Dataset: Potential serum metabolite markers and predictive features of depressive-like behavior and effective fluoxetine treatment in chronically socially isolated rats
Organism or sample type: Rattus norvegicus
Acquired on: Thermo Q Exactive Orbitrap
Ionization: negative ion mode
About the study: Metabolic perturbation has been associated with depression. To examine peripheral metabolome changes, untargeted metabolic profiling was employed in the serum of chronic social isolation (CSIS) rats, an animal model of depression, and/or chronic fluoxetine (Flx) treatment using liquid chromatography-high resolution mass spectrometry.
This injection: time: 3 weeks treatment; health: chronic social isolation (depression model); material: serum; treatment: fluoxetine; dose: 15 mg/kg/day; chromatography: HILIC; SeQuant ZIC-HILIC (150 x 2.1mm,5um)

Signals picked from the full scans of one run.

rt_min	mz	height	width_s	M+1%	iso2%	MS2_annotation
0.20	89.0250	8.0e6	24	-	-
0.84	240.9792	3.7e7	13	-	-
0.84	265.1478	3.1e6	10	-	-
0.84	279.1633	1.4e6	21	-	-
0.84	309.1737	1.3e6	10	13	-
0.95	230.9971	1.1e8	17	-	-
0.95	161.0230	1.8e7	13	8	-	C7H4F3O-
0.95	151.0410	1.8e7	13	-	-
0.95	201.0234	1.8e7	10	-	-
0.95	325.1841	3.9e6	13	-	-	C18H29O3S-
0.95	311.1686	2.8e6	10	-	-	C11-LAS, C17H28O3S [M-H]-
0.95	309.0743	2.3e6	10	16	-
0.95	339.1997	1.4e6	10	-	-
1.01	129.0571	1.4e7	10	-	-
1.01	89.0250	1.2e7	24	3	-
1.01	112.9870	4.1e6	10	-	-
1.01	137.0256	3.4e6	17	-	-
1.01	117.0571	3.1e6	13	-	-
1.01	131.0726	2.5e6	13	-	-
1.01	335.2227	2.2e6	10	-	-
1.01	178.0518	2.1e6	13	7	-
1.01	165.0566	1.8e6	13	-	-
1.01	201.0566	1.5e6	20	-	-
1.01	144.0466	1.2e6	17	14	-
1.01	181.0879	1.2e6	20	-	-
1.01	159.0673	7.7e5	20	-	-
1.07	89.0250	1.3e7	14	3	-
1.07	197.8086	2.2e6	14	-	-
1.07	149.9956	1.9e6	17	-	-
1.07	195.8116	1.7e6	14	-	-
1.07	172.9922	1.2e6	13	-	-
1.07	199.8057	9.8e5	14	-	-
1.07	91.0043	9.0e5	10	-	-
1.18	185.1190	2.1e6	10	10	-
1.24	61.9882	2.6e6	24	-	-
1.24	335.2227	1.1e6	14	-	-
1.24	201.0565	1.0e6	14	-	-
1.30	271.2276	6.5e5	10	-	-	C16H31O3-
1.35	240.9791	4.0e7	14	7	4
1.35	437.2906	1.8e6	14	27	-
1.35	229.1447	1.4e6	14	12	-
1.35	187.0982	9.0e5	10	-	-
1.35	391.2851	8.5e5	14	-	-	C24H39O4-
1.41	129.0569	3.4e7	10	6	-
1.41	103.0410	3.3e7	10	4	-
1.41	137.0254	8.9e6	14	-	-
1.41	117.0569	8.8e6	14	-	-
1.41	145.0516	2.6e6	14	-	-
1.41	131.0724	2.1e6	14	-	-
1.41	71.0138	1.7e6	14	-	-
1.41	158.0830	1.2e6	17	-	-
1.47	165.0564	3.7e6	20	-	-
1.47	129.0207	2.5e6	13	-	-
1.52	230.9971	5.2e8	10	8	-
1.52	151.0410	8.4e7	10	9	-
1.52	178.0517	4.8e7	10	11	-
1.52	245.0124	1.7e7	10	-	-	C9H9O6S-
1.52	465.3037	5.5e6	10	-	-
1.52	110.9770	1.5e6	16	-	-
1.52	161.0828	8.0e5	19	-	-
1.57	89.0250	1.1e9	13	2	1
1.57	201.0234	7.4e7	20	-	-
1.57	90.0283	3.7e7	13	1	1
1.57	112.9870	3.4e7	9	-	-
1.57	153.0204	3.4e7	9	-	-
1.57	167.0358	5.0e6	16	-	-
1.57	187.0426	2.5e6	13	-	-
1.57	189.0776	1.8e6	13	-	-
1.57	453.2854	1.5e6	10	-	-
1.57	311.1685	1.3e6	23	-	-
1.57	186.0463	6.6e5	9	-	-
1.63	89.0250	5.5e8	13	3	1
1.63	131.0361	9.8e6	10	-	-
1.63	115.0413	5.9e6	13	5	-
1.63	147.0674	2.5e6	16	7	-
1.63	175.0619	2.4e6	16	-	-
1.63	239.9973	2.0e6	13	-	-
1.63	87.0093	2.0e6	59	-	-
1.63	118.9054	9.3e5	13	-	-
1.63	116.9084	9.2e5	13	-	-
1.63	74.0249	5.9e5	19	-	-
1.68	89.0152	5.4e5	16	-	-
1.68	89.0303	5.4e5	16	-	-
1.73	204.0669	1.2e6	16	-	-
1.79	218.1037	2.0e7	13	-	-
1.79	133.0518	9.6e6	16	6	-
1.84	333.0073	1.7e6	13	-	-	C15H9O7S-
1.84	61.9882	1.4e6	16	-	-
1.84	188.0935	1.0e6	16	-	-
1.90	321.0435	2.8e6	13	16	3
1.90	231.0777	2.7e6	10	-	-
1.90	161.0465	6.0e5	13	-	-
1.95	89.0250	1.9e8	20	-	-
2.06	117.0207	1.1e8	13	4	1
2.06	73.0296	3.9e7	10	3	-
2.06	235.0461	3.1e6	13	8	-
2.17	75.0089	8.7e5	16	-	-
2.22	211.0287	5.4e6	13	6	4
2.22	178.8812	9.2e5	19	-	-
2.28	89.0250	1.1e8	16	-	-
